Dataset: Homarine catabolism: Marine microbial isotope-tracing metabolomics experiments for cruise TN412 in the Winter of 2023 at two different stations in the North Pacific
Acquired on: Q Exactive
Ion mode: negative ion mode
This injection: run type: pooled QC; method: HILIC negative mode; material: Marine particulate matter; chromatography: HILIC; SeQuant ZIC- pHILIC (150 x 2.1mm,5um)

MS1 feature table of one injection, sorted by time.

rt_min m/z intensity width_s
24.45 515.851 2.7e5 28
24.45 82.974 1.4e5 20
24.47 171.960 3.9e5 34
24.47 697.440 2.2e5 16
24.47 123.753 2.1e5 5
24.48 795.410 5.2e5 5
24.48 704.106 4.9e5 21
24.48 738.113 4.8e5 16
24.48 150.962 4.4e5 35
24.48 845.226 4.2e5 22
24.48 708.269 4.1e5 27
24.48 752.765 3.8e5 23
24.48 61.017 3.7e5 4
24.48 760.090 3.7e5 16
24.48 71.982 3.7e5 34
24.48 754.752 3.6e5 23
24.48 417.895 3.3e5 13
24.48 128.980 3.1e5 19
24.48 157.123 2.1e5 5
24.50 789.780 4.6e5 8
24.50 800.771 4.5e5 16
24.50 652.817 4.5e5 14
24.50 682.125 3.5e5 9
24.50 860.381 2.9e5 13
24.50 711.766 2.6e5 12
24.51 315.402 4.6e5 33
24.53 897.705 4.8e5 23
24.53 697.107 4.6e5 13
24.53 811.762 4.5e5 8
24.53 739.428 4.1e5 14
24.53 462.868 4.0e5 31
24.53 761.253 3.9e5 19
24.53 648.453 3.4e5 10
24.53 644.299 3.1e5 19
24.53 102.989 2.8e5 34
24.53 213.073 2.6e5 13
24.53 91.021 1.9e5 32
24.54 727.761 4.7e5 29
24.54 710.117 4.0e5 23
24.54 376.882 3.7e5 12
24.54 878.209 3.6e5 19
24.54 830.731 3.5e5 13
24.56 676.111 4.8e5 13
24.56 516.832 4.6e5 32
24.56 732.762 4.2e5 13
24.56 717.447 4.0e5 11
24.56 782.074 3.8e5 12
24.56 833.741 3.8e5 5
24.56 758.783 3.4e5 8
24.56 76.003 3.4e5 7
24.56 226.922 2.0e5 9
24.57 390.871 3.7e5 12
24.57 838.391 3.7e5 8
24.57 622.795 2.8e5 9
24.59 185.971 2.0e5 10
24.59 349.390 1.8e5 12
24.60 463.351 3.8e5 23
24.60 569.814 3.2e5 8
24.60 315.902 2.8e5 7
24.60 177.947 2.8e5 11
24.62 674.777 5.0e5 5
24.62 496.836 4.8e5 35
24.62 458.859 2.7e5 14
24.62 323.899 1.6e5 10
24.63 443.854 3.6e5 10
24.63 61.115 2.6e5 28
24.65 251.920 2.4e5 7
24.65 128.034 2.0e5 20
24.65 239.930 1.9e5 13
24.66 61.017 5.1e5 5
24.66 397.860 1.9e5 11
24.66 291.895 1.5e5 10
24.66 206.937 1.5e5 14
24.66 450.842 1.3e5 6
24.66 218.068 1.2e5 13
24.68 110.024 3.8e5 20
24.68 344.877 2.6e5 7
24.68 61.017 2.4e5 6
24.68 89.013 2.3e5 18
24.68 96.032 1.2e5 6
24.68 284.906 1.2e5 9
24.69 111.055 4.7e5 24
24.69 304.404 4.5e5 44
24.69 130.040 3.6e5 24
24.69 284.407 2.0e5 6
24.69 202.073 1.7e5 15
24.69 431.855 1.5e5 5
24.69 88.003 1.4e5 16
24.69 78.918 1.1e5 4
24.71 139.050 4.9e5 20
24.71 378.874 4.8e5 17
24.71 120.019 3.5e5 17
24.71 222.915 2.1e5 14
24.71 398.870 1.6e5 12
24.71 171.067 1.5e5 19
24.71 345.888 1.4e5 12
24.73 72.008 4.3e5 23
24.73 590.806 1.9e5 4
24.73 99.027 1.2e5 14
24.73 117.019 1.2e5 7
